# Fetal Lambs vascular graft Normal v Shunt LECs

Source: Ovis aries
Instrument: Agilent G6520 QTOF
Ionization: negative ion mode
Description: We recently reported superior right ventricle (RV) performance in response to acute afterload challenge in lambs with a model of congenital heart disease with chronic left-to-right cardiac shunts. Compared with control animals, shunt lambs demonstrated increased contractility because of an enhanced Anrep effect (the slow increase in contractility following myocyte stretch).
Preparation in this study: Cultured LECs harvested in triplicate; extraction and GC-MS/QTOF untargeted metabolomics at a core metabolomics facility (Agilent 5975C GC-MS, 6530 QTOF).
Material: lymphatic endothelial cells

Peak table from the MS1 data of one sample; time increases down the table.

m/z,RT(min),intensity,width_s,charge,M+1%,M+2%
305.215,23.54,8.8e2,28,-,-,-
285.046,23.54,8.7e2,23,-,-,-
282.249,23.59,1.4e3,16,-,-,-
137.936,23.59,1.1e3,22,-,-,-
443.256,23.59,9.8e2,70,-,-,-
300.996,23.59,9.7e2,7,-,-,-
208.070,23.59,8.7e2,61,-,-,-
278.943,23.61,1.5e3,44,-,-,-
251.016,23.61,1.1e3,26,-,-,-
441.866,23.61,1.1e3,14,-,-,-
691.974,23.63,1.2e3,237,-,-,-
198.998,23.63,1.1e3,35,-,-,-
196.882,23.64,1.3e3,10,-,-,-
294.892,23.64,1.1e3,15,-,-,-
318.895,23.64,1.1e3,20,-,-,-
416.872,23.64,9.8e2,21,-,-,-
248.970,23.66,1.2e3,10,-,-,-
380.908,23.66,8.4e2,6,-,-,-
325.180,23.68,8.4e2,11,-,-,-
415.872,23.69,1.0e3,65,-,-,-
201.025,23.71,1.3e3,189,-,-,-
252.904,23.71,1.3e3,53,-,-,-
300.991,23.73,1.3e3,34,-,-,-
338.975,23.73,8.8e2,8,-,-,-
163.001,23.73,8.4e2,8,-,-,-
380.902,23.73,8.3e2,14,-,-,-
533.812,23.74,1.1e3,34,-,-,-
280.941,23.74,1.1e3,14,-,-,-
280.240,23.74,9.4e2,8,-,-,-
477.839,23.74,8.6e2,45,-,-,-
176.043,23.76,1.2e3,11,-,-,-
460.902,23.76,1.1e3,55,-,-,-
433.292,23.76,1.1e3,58,-,-,-
223.021,23.79,1.7e3,34,-,-,-
265.032,23.79,1.4e3,19,-,-,-
264.032,23.79,1.2e3,29,-,-,-
462.898,23.79,1.1e3,67,-,-,-
233.040,23.81,9.3e2,13,-,-,-
596.811,23.83,8.8e2,19,1,49,-
353.854,23.83,8.3e2,26,-,-,-
319.228,23.83,8.3e2,69,-,-,-
638.781,23.84,1.3e3,255,-,-,-
115.076,23.84,1.1e3,15,-,-,-
250.019,23.84,1.0e3,19,-,-,-
442.859,23.84,9.8e2,33,-,-,-
201.110,23.84,8.6e2,11,-,-,-
176.045,23.86,1.2e3,33,-,-,-
434.884,23.88,1.3e3,8,-,-,-
141.016,23.89,1.7e3,79,-,-,-
305.223,23.89,8.5e2,17,-,-,-
196.885,23.91,1.3e3,9,-,-,-
138.940,23.91,9.8e2,20,-,-,-
468.882,23.91,8.7e2,11,-,-,-
260.919,23.91,8.4e2,7,-,-,-
445.186,23.91,8.3e2,20,-,-,-
499.846,23.93,9.4e2,12,-,-,-
234.923,23.94,1.4e3,22,-,-,-
256.236,23.94,1.1e3,154,-,-,-
253.027,23.94,1.1e3,11,-,-,-
280.235,23.94,8.5e2,18,-,-,-
430.833,23.96,1.1e3,28,-,-,-
214.915,23.98,8.9e2,32,-,-,-
656.791,23.99,1.5e3,110,-,-,-
406.864,23.99,1.0e3,40,-,-,-
442.865,23.99,8.9e2,19,-,-,-
253.030,24.01,9.4e2,5,-,-,-
416.859,24.03,1.0e3,8,-,-,-
285.048,24.03,8.7e2,6,-,-,-
276.944,24.04,1.6e3,6,-,-,-
256.898,24.04,1.4e3,89,-,-,-
233.042,24.04,1.0e3,64,-,-,-
396.217,24.04,8.8e2,50,-,-,-
350.842,24.04,8.3e2,41,-,-,-
338.968,24.04,8.2e2,15,-,-,-
171.137,24.06,1.2e3,96,-,-,-
354.852,24.06,1.1e3,8,-,-,-
98.952,24.08,1.1e3,13,-,-,-
282.251,24.09,1.4e3,134,-,-,-
520.845,24.09,1.1e3,57,-,-,-
209.006,24.09,9.3e2,44,-,-,-
498.870,24.09,9.2e2,7,-,-,-
325.184,24.09,8.8e2,42,-,-,-
430.836,24.13,1.4e3,63,-,-,-
253.028,24.13,1.1e3,10,-,-,-
380.909,24.13,9.9e2,23,-,-,-
441.868,24.13,8.9e2,8,-,-,-
198.998,24.14,1.3e3,26,-,-,-
166.020,24.14,8.4e2,35,-,-,-
257.924,24.16,1.5e3,49,-,-,-
205.012,24.16,1.1e3,53,-,-,-
193.029,24.18,1.8e3,8,-,-,-
410.855,24.19,1.6e3,139,-,-,-
220.925,24.19,9.0e2,25,-,-,-
318.899,24.21,1.2e3,13,-,-,-
432.916,24.21,1.0e3,24,-,-,-
280.938,24.21,9.2e2,37,-,-,-
596.808,24.21,8.7e2,58,-,-,-
233.924,24.23,1.6e3,68,-,-,-
416.870,24.23,1.2e3,46,-,-,-
198.958,24.23,8.8e2,8,-,-,-
358.878,24.24,1.7e3,240,-,-,-
501.845,24.26,9.1e2,24,-,-,-
254.952,24.26,8.5e2,11,-,-,-
882.999,24.26,8.4e2,86,-,-,-
259.921,24.28,1.1e3,170,-,-,-
520.842,24.29,9.8e2,12,-,-,-
413.857,24.31,1.2e3,12,-,-,-
354.853,24.31,1.1e3,22,-,-,-
439.870,24.33,1.2e3,26,-,-,-
424.843,24.34,8.7e2,31,-,-,-
260.919,24.34,8.6e2,28,-,-,-
222.026,24.36,1.1e3,26,-,-,-
199.169,24.36,8.7e2,51,-,-,-
278.944,24.39,1.5e3,171,-,-,-
458.828,24.39,1.2e3,61,1,31,-
177.040,24.39,1.0e3,7,-,-,-
233.044,24.41,1.0e3,8,-,-,-
250.018,24.41,9.4e2,22,-,-,-
318.894,24.43,1.3e3,26,-,-,-
214.914,24.43,1.0e3,37,-,-,-
198.997,24.44,1.5e3,21,-,-,-
442.866,24.44,8.9e2,10,-,-,-
216.924,24.46,1.7e3,80,-,-,-
413.850,24.46,1.2e3,7,-,-,-
318.899,24.46,1.0e3,12,-,-,-
443.256,24.46,9.4e2,24,-,-,-
520.849,24.46,9.2e2,34,-,-,-
203.014,24.46,8.8e2,12,-,-,-
253.028,24.48,1.3e3,20,-,-,-
432.915,24.48,1.1e3,8,-,-,-
134.972,24.48,9.7e2,28,-,-,-
418.885,24.49,8.7e2,14,-,-,-
248.971,24.51,1.1e3,9,-,-,-
302.988,24.51,9.9e2,31,-,-,-
176.930,24.53,1.5e3,197,-,-,-
233.926,24.53,1.3e3,8,-,-,-
210.915,24.53,8.3e2,21,-,-,-
192.884,24.54,1.7e3,48,-,-,-
196.887,24.54,1.3e3,12,-,-,-
256.900,24.54,1.0e3,11,-,-,-
253.024,24.54,9.1e2,27,-,-,-
612.784,24.54,8.7e2,84,-,-,-
458.905,24.56,9.9e2,18,-,-,-
191.007,24.56,8.7e2,9,-,-,-
170.833,24.58,9.7e2,56,-,-,-
470.879,24.58,8.3e2,32,-,-,-
218.921,24.59,1.1e3,12,-,-,-
254.955,24.59,1.1e3,5,-,-,-
251.015,24.59,8.3e2,10,-,-,-
498.875,24.61,8.6e2,68,-,-,-
285.044,24.61,8.6e2,33,-,-,-
457.829,24.63,1.4e3,7,-,-,-
1062.015,24.63,1.1e3,101,-,-,-
259.918,24.64,1.2e3,10,-,-,-
196.883,24.66,1.6e3,6,-,-,-
434.878,24.66,1.2e3,52,-,-,-
209.003,24.66,8.5e2,35,-,-,-
214.917,24.68,9.1e2,19,-,-,-
866.006,24.69,1.0e3,175,-,-,-
415.874,24.69,1.0e3,8,-,-,-
208.071,24.69,8.7e2,12,-,-,-
396.218,24.69,8.4e2,21,-,-,-
517.850,24.71,1.4e3,160,-,-,-
254.951,24.73,8.7e2,11,-,-,-
274.880,24.74,1.6e3,12,-,-,-
137.936,24.74,1.1e3,104,-,-,-
536.806,24.76,1.7e3,231,-,-,-
338.971,24.76,9.9e2,29,-,-,-
432.909,24.76,9.5e2,15,-,-,-
222.028,24.78,1.2e3,15,-,-,-
252.904,24.78,1.2e3,64,-,-,-
168.964,24.78,9.8e2,92,-,-,-
490.806,24.78,9.4e2,10,-,-,-
499.849,24.78,8.5e2,32,-,-,-
496.886,24.78,8.4e2,13,-,-,-
408.861,24.79,1.6e3,71,-,-,-
198.998,24.79,1.3e3,10,-,-,-
318.898,24.79,1.3e3,33,-,-,-
460.901,24.79,1.0e3,28,-,-,-
477.838,24.79,9.4e2,91,-,-,-
325.183,24.79,8.3e2,26,-,-,-
254.955,24.81,8.9e2,6,-,-,-
293.890,24.83,1.6e3,36,-,-,-
533.811,24.83,1.3e3,88,-,-,-
353.855,24.83,9.3e2,44,-,-,-
220.924,24.83,8.4e2,12,-,-,-
577.818,24.84,1.7e3,202,-,-,-
656.796,24.84,1.5e3,7,-,-,-
256.896,24.84,1.4e3,22,-,-,-
205.009,24.84,1.1e3,7,-,-,-
196.881,24.86,1.4e3,15,-,-,-
462.901,24.86,1.0e3,29,-,-,-
218.924,24.88,1.1e3,20,-,-,-
413.857,24.88,1.1e3,9,-,-,-
380.909,24.88,9.0e2,7,-,-,-
253.030,24.89,1.1e3,4,-,-,-
155.060,24.89,8.7e2,163,-,-,-
354.852,24.91,1.1e3,44,-,-,-
760.764,24.91,8.4e2,91,-,-,-
300.992,24.93,1.2e3,29,-,-,-
